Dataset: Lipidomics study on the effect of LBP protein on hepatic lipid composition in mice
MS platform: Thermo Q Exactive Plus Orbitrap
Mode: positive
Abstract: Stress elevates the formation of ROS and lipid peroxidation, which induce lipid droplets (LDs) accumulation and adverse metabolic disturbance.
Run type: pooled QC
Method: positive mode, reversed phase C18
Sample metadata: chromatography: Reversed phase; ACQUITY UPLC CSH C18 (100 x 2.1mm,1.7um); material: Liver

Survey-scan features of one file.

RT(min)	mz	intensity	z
20.87	809.585	1.8e6	-
20.87	496.339	1.6e6	1
20.87	832.583	1.6e6	-
20.87	744.553	1.5e6	1
20.87	766.535	1.3e6	1
20.87	740.522	1.3e6	1
20.87	917.696	1.2e6	1
20.87	801.683	1.2e6	1
20.87	703.574	1.1e6	1
20.87	716.522	1.0e6	1
20.87	922.731	9.0e5	1
20.87	941.697	8.5e5	-
20.94	894.701	1.5e6	-
20.94	943.711	9.5e5	-
21.01	513.841	1.0e6	-
21.01	379.013	9.1e5	-
21.05	782.568	1.6e7	-
21.05	785.586	2.1e6	-
21.05	756.553	1.5e6	-
21.05	780.551	1.4e6	-
